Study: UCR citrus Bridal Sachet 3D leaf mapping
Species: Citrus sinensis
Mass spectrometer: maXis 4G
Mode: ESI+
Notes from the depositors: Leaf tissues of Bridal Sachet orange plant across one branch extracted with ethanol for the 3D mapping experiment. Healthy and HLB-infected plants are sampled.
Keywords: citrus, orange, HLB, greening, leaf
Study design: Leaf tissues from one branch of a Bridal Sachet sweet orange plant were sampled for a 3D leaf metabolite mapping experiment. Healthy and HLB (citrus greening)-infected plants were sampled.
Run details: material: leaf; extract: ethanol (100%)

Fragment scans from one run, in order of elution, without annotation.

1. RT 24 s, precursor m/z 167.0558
strong (>30%): 167.057 150.087
medium (5-30%): 162.008 151.046 149.140 149.042 135.066 120.080 111.003 84.960

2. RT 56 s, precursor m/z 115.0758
strong (>30%): 115.075 97.066

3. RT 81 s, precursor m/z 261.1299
strong (>30%): 261.133
medium (5-30%): 253.012 232.101 228.928 222.080 215.033 214.039 207.060 192.974 97.038

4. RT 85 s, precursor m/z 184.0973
strong (>30%): 184.098 159.971
medium (5-30%): 167.076 145.016 142.081 141.963 141.943 140.997 106.941 103.043

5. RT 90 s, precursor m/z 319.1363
strong (>30%): 319.137
medium (5-30%): 277.140 261.136 260.127 195.064 169.066 123.116 105.031
weak (<5%): 156.104 120.043

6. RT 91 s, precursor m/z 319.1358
strong (>30%): 319.137
medium (5-30%): 287.073 251.034 216.059 205.011 171.098 159.123 85.065
weak (<5%): 271.148 261.132

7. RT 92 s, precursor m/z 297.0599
strong (>30%): 105.034
medium (5-30%): 297.061 281.125 197.049 181.075 177.056 140.965 77.039
weak (<5%): 178.060 145.016

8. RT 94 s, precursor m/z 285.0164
strong (>30%): 156.011
medium (5-30%): 279.080 232.164 177.062 171.093 170.044 157.020 153.093 108.041 80.050

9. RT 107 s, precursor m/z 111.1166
strong (>30%): 111.118
medium (5-30%): 88.022 87.006 83.084
weak (<5%): 94.029

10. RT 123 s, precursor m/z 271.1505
strong (>30%): 271.150
medium (5-30%): 255.034 249.095 247.087 241.096 236.996 133.062 121.104 119.051 105.037

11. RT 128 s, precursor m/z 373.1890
strong (>30%): 247.083
medium (5-30%): 373.185 305.107 265.087 249.086 249.052 229.123 229.075 127.037 121.100

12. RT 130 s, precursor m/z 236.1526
strong (>30%): 173.102
medium (5-30%): 223.098 220.093 219.090 179.035 174.099 167.093 164.091 145.070 90.979

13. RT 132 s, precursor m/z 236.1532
strong (>30%): 173.101
medium (5-30%): 233.067 219.087 216.022 201.078 164.094 145.071 98.976
weak (<5%): 224.089 219.179

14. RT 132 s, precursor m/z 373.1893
strong (>30%): 247.086
medium (5-30%): 373.188 265.097 229.074 201.080 103.042
weak (<5%): 248.084 246.997 230.079 173.049

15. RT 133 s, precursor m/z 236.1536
strong (>30%): 173.101 164.098
medium (5-30%): 219.094 189.999 189.100 182.106 173.054 163.089 147.024 143.068

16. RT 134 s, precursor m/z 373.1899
strong (>30%): 373.186 247.088
medium (5-30%): 371.176 320.066 311.059 229.074 229.028 209.032 163.148 109.094

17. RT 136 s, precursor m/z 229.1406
strong (>30%): 229.141
medium (5-30%): 102.972 93.065
weak (<5%): 219.093 204.967

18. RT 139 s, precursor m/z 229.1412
strong (>30%): 229.138
medium (5-30%): 227.187 223.022 193.087 164.946 161.051 159.086 115.005 113.963 95.083

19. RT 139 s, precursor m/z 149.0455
strong (>30%): 149.047
medium (5-30%): 133.012 107.082 93.068 91.053 75.031

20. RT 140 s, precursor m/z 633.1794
strong (>30%): 633.184 631.155
medium (5-30%): 579.153 487.054 480.175 332.109 331.098 245.059 229.104 115.054

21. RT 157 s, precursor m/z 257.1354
strong (>30%): 257.136
medium (5-30%): 229.062 226.081 209.981 209.034 201.975 177.012 167.101 134.103
weak (<5%): 215.073

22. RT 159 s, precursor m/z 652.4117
strong (>30%): 347.076
medium (5-30%): 650.302 636.382 635.389 590.729 509.136 348.082 332.052 133.085 101.065

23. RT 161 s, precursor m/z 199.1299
strong (>30%): 199.129
medium (5-30%): 181.126 181.049 107.085

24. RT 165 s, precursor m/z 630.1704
strong (>30%): 303.088
medium (5-30%): 476.116 465.137 449.145 431.133 395.064 304.088 177.056 153.013 129.055

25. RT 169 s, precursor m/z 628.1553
strong (>30%): 609.182 303.086 301.067
medium (5-30%): 463.120 375.033 360.301 302.069 276.016 258.054 153.020

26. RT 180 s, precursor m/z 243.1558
strong (>30%): 243.158
medium (5-30%): 235.067 170.080 167.097 119.047
weak (<5%): 241.140

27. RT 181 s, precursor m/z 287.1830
strong (>30%): 287.184
medium (5-30%): 285.171 272.091 263.056 163.034 139.109 83.086
weak (<5%): 269.243 178.062 140.055

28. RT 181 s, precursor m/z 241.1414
strong (>30%): 241.142
medium (5-30%): 231.886 220.887 205.019 188.949 187.046 161.059 152.094

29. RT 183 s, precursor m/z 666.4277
strong (>30%): 666.432
medium (5-30%): 649.400 647.268 615.247 447.182 177.113 147.100 133.089 127.038 103.079

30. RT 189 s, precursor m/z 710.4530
strong (>30%): 710.459 693.426
medium (5-30%): 707.355 707.254 695.432 694.433 554.249 207.070 103.073 89.065

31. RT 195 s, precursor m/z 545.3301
strong (>30%): 545.324
medium (5-30%): 543.236 507.492 451.218 367.270 365.261 301.144 251.083 222.122 121.103

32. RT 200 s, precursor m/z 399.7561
strong (>30%): 177.115 103.075
medium (5-30%): 271.131 268.117 221.146 209.117 195.118 133.088 111.073 89.062

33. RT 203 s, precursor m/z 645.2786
strong (>30%): 643.292 599.306 483.219 440.160 356.211 303.133 289.129 282.188 269.150 105.067

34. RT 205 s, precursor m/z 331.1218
strong (>30%): 331.124 250.098
medium (5-30%): 266.053 230.107 228.074 217.039 187.076 149.060 146.977 143.001

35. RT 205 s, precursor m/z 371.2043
strong (>30%): 371.204
medium (5-30%): 360.360 355.060 341.129 319.041 307.080 305.004 301.146 295.126 191.028

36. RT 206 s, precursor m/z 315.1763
strong (>30%): 315.179
medium (5-30%): 271.123 265.939 250.940 223.137 209.046 152.984 143.093 138.096 135.082

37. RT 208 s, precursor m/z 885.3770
strong (>30%): 885.379
medium (5-30%): 686.831 606.209 385.169 330.141 317.079 231.101 214.034 157.095 146.057

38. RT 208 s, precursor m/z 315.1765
strong (>30%): 315.178
medium (5-30%): 313.188 313.163 297.065 177.064 149.060 136.077 124.073
weak (<5%): 223.057 191.026

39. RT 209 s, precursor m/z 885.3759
strong (>30%): 885.378
medium (5-30%): 606.295 558.212 428.052 331.148 330.142 185.095 173.062 146.055 134.060

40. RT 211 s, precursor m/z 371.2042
strong (>30%): 371.201
medium (5-30%): 357.056 355.066 328.279 320.896 317.158 202.103 191.067 127.073 121.101

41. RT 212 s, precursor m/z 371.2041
strong (>30%): 371.202
medium (5-30%): 340.106 335.203 309.945 293.121 281.031 239.014 230.160 133.086 121.085

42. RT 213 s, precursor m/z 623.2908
strong (>30%): 299.186 282.178 281.174
medium (5-30%): 465.291 333.086 319.234 307.254 207.138 162.134 123.116

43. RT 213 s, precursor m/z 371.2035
strong (>30%): 371.201
medium (5-30%): 363.235 347.932 311.112 309.709 263.137 241.049 210.007 190.111 177.100

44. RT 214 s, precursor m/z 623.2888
strong (>30%): 281.175
medium (5-30%): 323.262 300.188 299.189 282.174 208.138 207.136 171.118 161.135 147.115

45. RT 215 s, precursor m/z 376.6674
strong (>30%): 376.669
medium (5-30%): 367.734 367.663 355.658 355.177 337.083 331.121 301.077 182.034 169.083

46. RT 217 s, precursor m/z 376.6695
strong (>30%): 376.667
medium (5-30%): 361.233 355.161 354.652 326.154 304.162 275.136 264.106 189.166 150.129

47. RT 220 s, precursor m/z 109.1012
strong (>30%): 109.101
medium (5-30%): 96.009 87.001 86.008 79.050

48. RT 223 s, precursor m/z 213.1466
strong (>30%): 213.147
medium (5-30%): 195.128 181.120 156.062 126.035 81.070

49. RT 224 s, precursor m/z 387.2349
strong (>30%): 387.235
weak (<5%): 385.224 368.257 300.130 296.128 285.003 207.067 196.001 177.002 133.085

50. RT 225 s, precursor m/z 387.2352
strong (>30%): 387.236
weak (<5%): 385.216 310.029 305.110 263.081 258.117 248.937 243.074 213.145 121.101

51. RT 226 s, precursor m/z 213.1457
strong (>30%): 213.146
medium (5-30%): 201.925 199.031 197.117 195.126 194.162 194.128 135.027 125.101 120.977

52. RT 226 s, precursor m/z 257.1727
strong (>30%): 257.173
medium (5-30%): 245.123 238.137 202.993 144.960
weak (<5%): 223.017 221.146 215.056 211.104 173.130

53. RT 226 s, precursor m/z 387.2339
strong (>30%): 387.235
medium (5-30%): 163.077
weak (<5%): 371.235 365.125 312.076 246.991 214.959 190.077 151.074 93.070

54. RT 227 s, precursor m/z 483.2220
strong (>30%): 483.219
medium (5-30%): 481.189 347.074 300.124 274.016 253.055 173.075 139.056 99.988 89.064

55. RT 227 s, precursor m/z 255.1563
strong (>30%): 255.154
medium (5-30%): 239.117 231.057 225.257 207.081 197.152 195.139 139.110

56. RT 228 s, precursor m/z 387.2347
strong (>30%): 387.234
medium (5-30%): 368.266 359.078 343.059 271.090 263.101 251.183 246.118 219.024 145.049

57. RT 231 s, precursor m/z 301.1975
strong (>30%): 301.201
medium (5-30%): 299.186 265.190 255.134 241.027 227.134 203.110 200.094 135.079 82.065

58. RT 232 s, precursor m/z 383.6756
strong (>30%): 383.675 374.669
medium (5-30%): 375.164 361.174 360.667 337.119 318.157 313.278 276.073 213.143

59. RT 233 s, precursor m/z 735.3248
strong (>30%): 735.328
medium (5-30%): 731.407 714.343 709.342 708.339 707.317 503.232 383.679 376.143 282.141

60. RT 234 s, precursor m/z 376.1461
strong (>30%): 376.145
medium (5-30%): 331.071 170.059 131.067 130.064
weak (<5%): 368.136 365.110 364.143 321.104 177.105

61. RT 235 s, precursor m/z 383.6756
strong (>30%): 383.674
medium (5-30%): 375.173 374.675 368.668 346.168
weak (<5%): 369.175 259.020 257.095 221.082 196.090

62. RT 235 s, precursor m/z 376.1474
strong (>30%): 376.148
medium (5-30%): 130.066
weak (<5%): 361.703 349.223 304.104 284.128 266.054 260.078 240.082 239.071

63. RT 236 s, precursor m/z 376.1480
strong (>30%): 376.148
medium (5-30%): 313.917 312.120 303.163 276.105 261.929 223.079 202.107 130.063
weak (<5%): 303.088

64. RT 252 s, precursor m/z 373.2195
strong (>30%): 373.217
medium (5-30%): 371.242 219.058 171.126
weak (<5%): 339.258 232.095 227.023 211.055 203.063 202.106

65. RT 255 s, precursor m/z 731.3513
strong (>30%): 731.346
medium (5-30%): 583.957 569.295 531.965 445.257 285.184 269.172 227.098 207.065 81.071

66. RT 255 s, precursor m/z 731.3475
strong (>30%): 731.338
medium (5-30%): 569.301 564.825 471.213 439.215 321.107 255.164 222.088 187.138 135.115

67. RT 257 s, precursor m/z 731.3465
strong (>30%): 731.345
medium (5-30%): 729.393 729.275 569.298 437.224 374.156 205.086 147.118 140.071 135.118

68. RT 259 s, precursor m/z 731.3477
strong (>30%): 731.342
medium (5-30%): 711.807 590.845 569.289 383.173 375.078 368.258 350.212 289.091 91.053

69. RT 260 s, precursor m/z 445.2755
strong (>30%): 445.278
medium (5-30%): 443.264
weak (<5%): 394.159 320.946 309.215 289.174 274.097 245.109 235.179 125.056

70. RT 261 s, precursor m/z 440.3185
strong (>30%): 117.090
medium (5-30%): 438.685 431.509 425.315 394.129 385.219 364.138 355.061 175.133 115.087

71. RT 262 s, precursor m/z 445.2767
strong (>30%): 445.277
medium (5-30%): 443.261
weak (<5%): 408.306 405.274 390.136 390.108 344.815 251.030 250.980 117.092

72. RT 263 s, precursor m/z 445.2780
strong (>30%): 445.276
medium (5-30%): 443.256
weak (<5%): 395.176 318.005 235.050 233.128 177.136 159.112 149.060 135.082

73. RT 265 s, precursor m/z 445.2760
strong (>30%): 445.277
weak (<5%): 365.249 354.188 331.157 319.220 292.994 279.178 240.080 213.046 117.090

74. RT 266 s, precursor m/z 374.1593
strong (>30%): 343.082 325.122 314.083 244.096 199.128
medium (5-30%): 327.060 313.071 252.088 196.123 139.074

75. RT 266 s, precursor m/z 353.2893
strong (>30%): 121.085 85.065
medium (5-30%): 319.079 202.101 178.148 177.147 171.014 103.071 87.079 86.063

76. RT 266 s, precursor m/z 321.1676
strong (>30%): 321.172
medium (5-30%): 318.048 246.980 217.121 216.111 191.103 177.091 144.992 134.997 101.063

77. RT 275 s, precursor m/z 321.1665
strong (>30%): 321.165
medium (5-30%): 309.920 306.154 221.026 206.926 150.892 133.098 105.031
weak (<5%): 109.090

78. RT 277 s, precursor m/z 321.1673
strong (>30%): 321.167
medium (5-30%): 298.864 287.111 286.177 263.166 207.064 185.107 176.136 131.003 113.065

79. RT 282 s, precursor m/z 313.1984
strong (>30%): 313.198
medium (5-30%): 193.955 149.059
weak (<5%): 237.198 217.040 183.110 135.084 123.113 85.065 84.960

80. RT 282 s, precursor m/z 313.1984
strong (>30%): 313.197
medium (5-30%): 185.116
weak (<5%): 301.074 291.095 254.054 238.029 212.018 183.105 183.087 118.976

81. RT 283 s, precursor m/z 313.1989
strong (>30%): 313.200
medium (5-30%): 300.060 280.095 270.055 255.948 254.051 225.164 160.071 149.010 101.100

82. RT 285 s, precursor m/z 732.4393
strong (>30%): 732.440 730.346 729.328
medium (5-30%): 693.409 517.339 471.329 467.350 449.348 264.939 133.087

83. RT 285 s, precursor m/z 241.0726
strong (>30%): 225.043 223.061
medium (5-30%): 227.034 226.956 226.048 224.068 210.007 209.012 208.033 207.030

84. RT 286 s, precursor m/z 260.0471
strong (>30%): 260.046 227.024 226.045 225.043 224.065 223.066 195.033
medium (5-30%): 196.036 186.029 158.024

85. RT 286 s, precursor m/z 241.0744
strong (>30%): 226.045 225.043 223.062
medium (5-30%): 227.031 224.068 209.008
weak (<5%): 192.998 190.995

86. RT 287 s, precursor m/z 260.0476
strong (>30%): 260.046 227.041 226.043 225.043 224.065 223.065 196.033 195.031 186.026
medium (5-30%): 209.009

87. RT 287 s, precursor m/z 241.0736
strong (>30%): 226.046 225.042
medium (5-30%): 227.042 227.022 224.067 223.065 209.015 191.007 167.058 167.028

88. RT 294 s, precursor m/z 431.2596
strong (>30%): 431.256
medium (5-30%): 429.277 373.129 359.092 357.093 355.992 344.969 285.197 143.072 120.084

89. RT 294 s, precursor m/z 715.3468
strong (>30%): 715.346 368.074
medium (5-30%): 618.276 494.177 395.119 367.079 326.112 289.141 203.104 167.046

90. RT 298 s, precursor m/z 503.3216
strong (>30%): 503.318
weak (<5%): 501.305 459.150 375.965 358.667 305.870 272.930 271.060 248.996 115.077

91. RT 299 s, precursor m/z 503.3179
strong (>30%): 503.319
weak (<5%): 501.308 483.344 464.105 435.130 415.138 411.103 291.199 221.081 117.093

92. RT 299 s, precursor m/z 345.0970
strong (>30%): 345.100 330.071
medium (5-30%): 343.109 325.030 316.053 312.086 312.058 284.059 259.886 137.967

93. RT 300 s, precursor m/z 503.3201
strong (>30%): 503.317
weak (<5%): 501.312 493.205 441.461 428.731 423.178 411.187 342.935 216.143 161.062

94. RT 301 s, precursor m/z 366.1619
strong (>30%): 357.657 357.156
medium (5-30%): 321.052 293.054 286.116 277.217 275.201 259.203 233.039 135.094

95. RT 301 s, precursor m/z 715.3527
strong (>30%): 715.353
medium (5-30%): 713.728 713.382 537.882 527.247 493.157 449.363 351.255 321.053 185.047

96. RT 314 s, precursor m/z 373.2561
strong (>30%): 373.257
medium (5-30%): 345.060 330.038 327.051 169.011
weak (<5%): 360.132 318.058 317.051 197.003 143.087

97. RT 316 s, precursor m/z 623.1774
strong (>30%): 401.072
medium (5-30%): 623.178 561.915 425.121 416.093 409.070 402.075 393.055 386.046 339.054

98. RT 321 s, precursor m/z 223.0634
strong (>30%): 223.063 211.009 209.000 188.980 176.040
medium (5-30%): 210.011 208.055 208.023 201.096 191.013

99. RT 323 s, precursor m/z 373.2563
strong (>30%): 373.257
medium (5-30%): 371.225 343.079 337.238 326.127 265.133 244.098 202.107 168.978 95.085

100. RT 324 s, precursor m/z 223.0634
strong (>30%): 216.976 208.981 207.032 196.008 193.040 191.005 184.981 179.112 178.999 90.948
